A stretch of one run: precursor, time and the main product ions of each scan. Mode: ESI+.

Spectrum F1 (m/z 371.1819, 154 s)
364.166  139
253.129  449
235.118  230
169.132  231
156.077  1000
137.078  91
136.075  755
119.050  88
110.071  311
70.065  142

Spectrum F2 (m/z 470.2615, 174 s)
268.169  48
250.156  60
240.172  59
213.124  62
204.107  119
203.103  1000
156.086  42
155.081  691
127.087  440
70.066  53

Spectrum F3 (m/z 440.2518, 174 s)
279.135  560
268.165  81
240.168  79
233.128  82
173.093  884
156.086  127
155.082  1000
136.077  270
127.087  545
70.067  124

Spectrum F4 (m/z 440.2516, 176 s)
280.137  76
279.136  1000
233.129  142
182.081  73
174.091  78
173.091  480
155.081  486
136.075  601
127.086  206
70.066  160

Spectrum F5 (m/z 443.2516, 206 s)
231.157  47
230.158  146
229.154  1000
213.123  46
211.146  88
187.108  402
183.149  161
142.084  50
127.085  43
70.067  104

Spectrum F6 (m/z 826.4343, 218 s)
826.434  1000
713.350  103
535.326  100
503.256  74
502.253  297
422.242  93
325.189  125
212.104  87
211.145  85
183.150  82

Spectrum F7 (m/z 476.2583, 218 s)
239.111  87
238.108  619
212.104  167
193.106  119
192.102  1000
183.151  84
166.087  214
129.102  242
121.083  71
120.081  683

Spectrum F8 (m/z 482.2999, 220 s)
268.166  48
240.171  67
216.142  111
215.140  1000
156.085  55
155.082  628
127.087  395
70.066  74

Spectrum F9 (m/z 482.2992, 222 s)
268.165  88
240.172  79
216.143  142
215.140  1000
197.129  65
169.135  156
156.085  87
155.082  867
127.087  562
70.066  127

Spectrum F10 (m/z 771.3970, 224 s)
771.398  121
658.344  289
657.842  692
657.341  1000
597.812  124
551.794  166
212.104  778
201.124  417
184.109  177
129.102  178

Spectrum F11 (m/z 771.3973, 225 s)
658.343  347
657.842  756
657.341  1000
597.811  135
552.293  125
551.794  202
212.104  917
201.124  520
184.109  219
129.103  239

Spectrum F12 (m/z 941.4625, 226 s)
941.462  640
715.356  90
714.351  356
713.349  1000
650.354  99
503.258  185
502.253  817
422.243  308
309.159  87
212.103  310

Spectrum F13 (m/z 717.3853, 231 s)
717.386  1000
490.238  255
489.237  807
461.241  154
360.192  280
326.172  434
261.125  401
233.129  267
229.156  601
197.129  155

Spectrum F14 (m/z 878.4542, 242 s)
878.456  1000
821.913  111
764.381  105
535.328  102
325.188  250
230.161  143
229.154  743
212.105  252
211.143  131
183.150  115

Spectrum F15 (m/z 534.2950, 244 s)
362.210  249
326.209  647
229.157  516
214.125  209
213.124  1000
209.091  161
183.148  172
169.134  418
155.082  296
127.088  160

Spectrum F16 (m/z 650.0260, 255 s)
513.250  442
512.766  427
512.285  465
405.731  477
385.191  470
284.139  646
261.123  450
256.146  1000
233.130  576
159.092  512

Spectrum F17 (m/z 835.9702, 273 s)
421.172  447
381.224  532
296.199  403
292.131  747
247.104  378
226.156  623
197.129  697
181.098  360
156.077  747
136.076  1000

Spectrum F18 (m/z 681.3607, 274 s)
473.278  46
420.237  48
419.230  103
391.234  65
361.198  298
360.192  1000
264.144  68
263.139  402
211.144  52
183.149  48

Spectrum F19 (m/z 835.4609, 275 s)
835.459  639
624.878  330
421.173  574
292.130  1000
275.102  199
229.155  736
197.129  291
181.098  504
169.133  234
136.075  724

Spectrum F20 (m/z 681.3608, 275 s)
622.037  53
473.279  43
419.224  62
361.196  210
360.193  1000
294.183  49
264.141  58
263.140  302
136.073  60
129.102  52

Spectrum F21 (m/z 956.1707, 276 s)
655.346  51
613.329  46
299.135  56
281.126  51
245.132  147
244.129  1000
212.103  43
147.076  105

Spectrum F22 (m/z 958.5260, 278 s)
906.517  533
906.184  889
905.850  988
905.518  674
681.739  557
681.405  521
533.309  599
501.734  475
453.208  472
372.225  1000

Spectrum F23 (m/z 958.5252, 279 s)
906.518  493
906.184  814
905.850  940
905.514  718
681.741  565
681.406  484
558.276  431
533.308  645
453.208  429
372.225  1000

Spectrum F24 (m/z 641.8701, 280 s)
641.872  294
310.213  107
263.138  391
226.156  103
226.118  139
197.129  508
170.137  170
169.134  1000
136.077  104
70.066  173

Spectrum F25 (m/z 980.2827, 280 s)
906.521  596
906.186  1000
905.851  998
905.514  817
670.277  362
601.793  364
545.250  400
533.308  612
496.724  522
372.225  890

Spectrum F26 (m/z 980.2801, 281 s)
906.519  546
906.184  898
905.849  1000
905.518  589
670.275  471
601.795  494
545.251  519
533.311  606
496.724  466
372.225  831

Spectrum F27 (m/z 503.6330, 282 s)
416.293  49
334.175  95
249.160  179
243.131  55
221.092  63
193.097  157
137.078  134
136.076  1000
119.050  57
86.097  99

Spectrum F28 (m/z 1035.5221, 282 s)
1035.522  493
921.967  510
921.465  501
920.964  593
422.244  218
416.235  209
415.232  1000
212.104  574
211.145  278
183.148  221

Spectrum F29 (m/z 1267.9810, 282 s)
1267.976  59
815.392  77
703.316  189
702.313  507
605.258  62
443.201  265
442.197  1000
345.141  83
261.123  335
233.129  272

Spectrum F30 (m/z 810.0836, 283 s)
673.339  707
640.367  544
558.274  515
533.309  590
501.733  508
453.208  672
410.203  521
392.193  886
323.171  1000
295.141  484

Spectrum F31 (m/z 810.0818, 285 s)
681.920  617
681.417  653
673.336  1000
558.276  678
453.210  820
392.192  994
323.170  934
230.113  655
183.148  596
169.134  621

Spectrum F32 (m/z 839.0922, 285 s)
673.334  982
670.277  821
640.366  959
545.248  825
533.307  723
526.269  599
496.722  878
441.209  587
392.192  1000
323.171  940

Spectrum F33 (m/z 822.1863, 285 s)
680.332  161
567.293  169
530.345  192
292.126  349
268.166  244
226.116  210
183.149  365
136.075  1000
120.079  180
101.071  157

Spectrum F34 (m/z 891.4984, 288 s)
891.497  860
681.918  218
681.417  303
421.171  708
342.239  423
292.128  1000
197.127  198
181.097  306
169.132  229
136.075  580

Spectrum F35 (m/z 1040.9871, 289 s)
697.336  260
584.247  407
533.307  351
453.206  219
438.206  233
437.203  1000
421.185  573
323.170  208
258.123  464
183.146  205

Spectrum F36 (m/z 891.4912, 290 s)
891.493  708
826.447  237
681.406  263
421.167  682
342.233  322
292.126  1000
197.128  264
181.095  286
169.130  276
136.074  987

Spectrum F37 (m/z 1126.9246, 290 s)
1126.925  686
894.931  482
894.431  537
820.895  436
796.463  518
795.961  1000
795.458  994
738.427  405
737.926  543
533.302  460

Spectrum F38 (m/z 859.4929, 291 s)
859.494  1000
850.992  339
850.487  357
731.445  476
730.945  482
615.865  324
258.105  662
230.110  480
197.126  353
169.132  522

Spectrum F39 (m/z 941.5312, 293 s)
941.530  1000
731.451  195
730.947  182
730.374  185
441.304  255
421.169  644
292.127  654
197.127  160
181.096  221
136.075  355

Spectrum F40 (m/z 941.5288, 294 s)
941.529  1000
731.450  184
730.948  221
730.372  199
441.304  295
421.169  633
292.127  811
181.096  292
169.132  159
136.075  467

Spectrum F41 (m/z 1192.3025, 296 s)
1192.301  706
894.939  412
894.522  513
894.436  442
894.022  971
893.520  1000
533.305  385
312.189  567
197.127  546
116.069  348

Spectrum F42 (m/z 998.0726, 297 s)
998.072  1000
843.458  156
534.253  535
441.304  235
405.211  536
292.127  145
277.152  163
258.106  329
249.157  237
101.071  150

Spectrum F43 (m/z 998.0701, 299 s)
998.071  1000
843.456  177
730.946  169
535.256  166
534.252  539
441.304  298
405.211  570
277.153  232
258.107  367
249.158  266

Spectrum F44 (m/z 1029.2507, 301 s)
905.497  318
904.996  330
640.358  447
583.317  304
541.289  256
341.217  524
323.169  267
228.132  1000
200.138  682
183.147  244

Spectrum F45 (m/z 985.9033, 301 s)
840.976  575
840.473  527
533.303  524
341.216  563
228.132  1000
200.139  836
183.147  546
169.131  506
136.074  630
120.079  500

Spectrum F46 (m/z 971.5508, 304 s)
945.035  816
944.534  810
905.839  764
808.106  740
730.944  745
441.304  725
231.168  977
197.126  798
169.132  737
136.074  1000

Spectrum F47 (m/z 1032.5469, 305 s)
730.946  82
673.332  103
526.264  158
395.225  136
342.181  168
341.179  1000
244.127  250
231.168  106
169.131  89
136.074  120

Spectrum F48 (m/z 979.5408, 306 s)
961.018  1000
960.517  997
904.477  703
903.976  710
818.763  811
731.443  728
730.942  752
231.167  944
169.131  685
136.073  856

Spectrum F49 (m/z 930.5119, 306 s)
919.501  827
918.998  846
862.959  788
862.460  900
806.419  529
805.918  724
732.384  642
231.167  1000
169.131  623
136.074  864

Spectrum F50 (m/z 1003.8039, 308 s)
851.114  525
731.444  700
730.943  588
441.303  787
292.124  503
231.167  896
197.126  816
183.147  460
169.131  1000
136.074  802

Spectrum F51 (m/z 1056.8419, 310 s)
730.944  873
441.299  798
421.166  648
310.210  868
292.125  674
231.166  796
197.126  867
169.131  1000
136.075  730
120.081  704

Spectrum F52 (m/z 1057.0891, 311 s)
795.959  819
795.462  923
746.934  1000
737.925  823
681.386  739
526.262  944
395.223  857
226.151  976
169.131  790
120.079  953

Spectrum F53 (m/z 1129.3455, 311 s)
727.391  607
673.330  641
640.356  1000
526.263  822
491.255  720
410.199  573
395.225  636
392.188  631
377.214  397
323.168  839

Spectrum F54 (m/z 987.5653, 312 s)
905.494  321
904.992  271
699.381  463
698.378  1000
584.319  315
583.317  997
455.261  431
342.178  344
227.100  345
226.115  359

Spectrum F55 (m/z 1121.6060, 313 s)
950.503  555
950.002  856
949.500  826
739.922  534
739.420  604
683.380  602
682.879  1000
626.338  724
553.306  684
552.804  810

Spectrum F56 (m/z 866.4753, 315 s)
734.383  504
678.344  431
677.841  554
604.809  631
604.308  929
519.759  471
519.257  964
483.739  709
231.167  1000
143.116  751

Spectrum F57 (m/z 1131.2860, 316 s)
1129.144  398
1128.641  802
1128.141  1000
1127.638  751
965.989  348
794.398  472
698.865  344
441.302  463
374.240  484
261.157  517

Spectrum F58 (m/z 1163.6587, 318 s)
1163.659  949
1151.679  290
866.440  264
865.437  564
736.394  256
608.338  289
445.276  545
441.303  390
332.193  1000
219.110  372

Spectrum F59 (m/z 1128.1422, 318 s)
1128.142  1000
965.992  336
794.400  458
730.947  304
698.865  388
568.792  388
441.302  583
374.240  598
292.126  324
261.157  773

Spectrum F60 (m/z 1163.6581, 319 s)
1163.656  739
1151.683  385
865.433  582
840.472  333
608.340  286
445.276  457
441.303  428
332.193  1000
300.188  314
219.110  368

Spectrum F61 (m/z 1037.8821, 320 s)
1037.880  1000
595.266  427
574.803  295
558.266  392
533.304  400
501.734  431
453.201  353
369.172  395
326.168  428
227.097  680

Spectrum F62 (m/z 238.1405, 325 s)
238.141  107
179.125  91
178.121  1000
150.125  43
148.074  185
137.093  48
136.112  254
119.084  71
109.064  63

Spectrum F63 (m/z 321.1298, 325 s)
208.066  115
207.063  1000
195.062  44
177.052  221
159.041  216

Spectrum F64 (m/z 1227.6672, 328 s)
905.996  144
905.493  232
904.993  218
613.329  178
575.285  169
574.281  456
541.293  201
412.223  240
411.219  1000
383.223  402

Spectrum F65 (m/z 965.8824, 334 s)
656.304  407
441.303  554
344.124  394
339.199  873
231.168  1000
211.142  488
197.126  446
183.148  489
169.132  417
136.074  402

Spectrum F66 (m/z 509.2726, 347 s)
311.136  222
283.142  578
263.135  241
247.144  261
235.142  228
219.147  446
199.143  130
171.147  201
136.074  1000
120.080  559

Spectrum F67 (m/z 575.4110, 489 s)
575.416  1000
191.996  35

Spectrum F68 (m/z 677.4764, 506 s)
677.481  1000
677.370  31

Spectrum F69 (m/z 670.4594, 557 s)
670.456  1000
667.399  119

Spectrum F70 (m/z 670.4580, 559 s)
670.456  1000
667.400  46

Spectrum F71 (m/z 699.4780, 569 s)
699.479  1000
621.427  54

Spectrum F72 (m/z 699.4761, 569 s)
699.477  1000
505.330  46

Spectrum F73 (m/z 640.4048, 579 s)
640.413  1000
617.405  47
87.047  79

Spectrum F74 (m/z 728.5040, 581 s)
728.999  839
728.870  30
728.498  1000

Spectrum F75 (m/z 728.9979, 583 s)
729.000  1000
727.489  35
184.074  29
175.136  45

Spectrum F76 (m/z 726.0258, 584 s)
621.430  651
505.336  1000
389.256  644
215.147  620

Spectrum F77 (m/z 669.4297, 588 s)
669.432  1000
667.407  138
647.477  37
646.925  49
646.439  58
283.265  38

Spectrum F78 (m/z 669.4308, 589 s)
669.429  1000
667.401  115
646.916  31
646.429  126
311.292  41
87.046  49

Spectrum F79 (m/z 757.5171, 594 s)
757.520  1000
755.456  59
563.377  19
447.291  18
389.248  30
184.074  25
175.134  17
117.090  24

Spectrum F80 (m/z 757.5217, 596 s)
757.520  1000
755.461  35
679.495  13
679.453  14
563.378  19
505.333  23
447.295  19
389.237  12
184.069  15
177.119  11

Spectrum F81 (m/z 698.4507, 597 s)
698.452  1000
676.455  36
675.945  48
675.448  50
533.329  45
417.243  26

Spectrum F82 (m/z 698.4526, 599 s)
698.452  1000
675.950  72
675.450  94
446.713  24
417.250  59
87.045  40

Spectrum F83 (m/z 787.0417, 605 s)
787.042  1000
785.526  50
737.499  22
679.449  17
621.420  18
505.339  17
389.255  18
184.074  43
157.103  18

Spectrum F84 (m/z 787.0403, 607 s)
787.041  1000
785.533  68
737.498  15
563.374  16
506.346  13
505.328  19
447.293  17
184.075  16
175.130  13
117.091  23

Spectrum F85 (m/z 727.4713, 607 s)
727.472  1000
705.478  37
704.973  41
704.471  21
649.410  24
475.277  30
341.189  22
87.044  27

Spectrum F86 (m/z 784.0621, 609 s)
737.509  562
621.424  516
563.380  621
447.299  1000
390.254  402
389.255  539
371.239  566
186.125  594
184.072  945
175.129  402

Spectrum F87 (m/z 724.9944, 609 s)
704.980  516
704.469  1000
475.276  510
87.047  562

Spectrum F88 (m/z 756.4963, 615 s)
756.494  1000
733.988  39
733.494  42
707.466  29
649.398  31
533.332  42
417.251  34
215.142  36
203.131  27

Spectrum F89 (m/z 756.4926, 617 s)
756.493  1000
733.994  35
733.498  30
649.410  17
591.367  16
533.337  21
417.250  37
200.121  20
184.075  24
87.046  23

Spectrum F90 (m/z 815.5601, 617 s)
815.560  1000
679.467  18
563.372  16
447.296  25
244.165  16
186.121  22
184.074  26
157.102  22
117.089  32
99.081  19

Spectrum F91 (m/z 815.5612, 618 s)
815.559  1000
737.511  22
679.454  22
621.416  21
505.332  26
447.295  19
389.248  19
337.104  23
184.071  27
175.132  19

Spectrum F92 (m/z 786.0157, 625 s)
786.015  1000
763.496  37
763.010  36
762.514  34
475.286  32
341.198  34
200.123  32

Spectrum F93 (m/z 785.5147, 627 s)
785.514  1000
762.509  32
707.462  17
649.418  20
591.376  22
533.333  21
475.292  34
417.247  19
200.122  23
87.044  25

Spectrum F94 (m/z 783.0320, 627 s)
783.042  299
765.492  433
763.011  327
762.507  704
707.470  289
649.404  285
591.374  405
533.334  1000
475.287  373
417.243  373

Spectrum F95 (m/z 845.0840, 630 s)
845.082  1000
843.570  85
795.538  17
679.464  23
621.424  20
563.380  18
505.326  29
447.293  25
389.249  22
186.125  23

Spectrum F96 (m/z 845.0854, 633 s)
845.083  1000
843.568  74
737.503  34
679.451  27
563.379  34
505.333  27
447.295  23
389.251  37
186.123  23
117.092  26

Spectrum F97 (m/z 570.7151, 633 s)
570.719  1000
563.377  44
447.295  44
313.202  47

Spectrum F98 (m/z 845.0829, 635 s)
845.084  1000
843.575  60
737.489  23
621.420  26
563.368  19
505.338  26
447.289  42
389.254  18
175.130  18
157.103  21

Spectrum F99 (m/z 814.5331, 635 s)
814.534  1000
792.049  24
791.534  26
765.478  24
649.416  26
591.376  26
533.330  38
475.286  21
417.245  28
87.043  35

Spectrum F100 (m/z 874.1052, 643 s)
874.103  1000
872.591  80
795.542  25
679.462  23
621.420  25
563.378  34
447.291  32
389.251  25
186.124  26
157.105  23

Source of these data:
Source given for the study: food metagenome
Instrument: maXis
Run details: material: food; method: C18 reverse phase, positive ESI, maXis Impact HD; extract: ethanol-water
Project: GFOP - Food - Plate1-26;28
Tags: Food, Global FoodOmics, GFOP, Beverage
MassIVE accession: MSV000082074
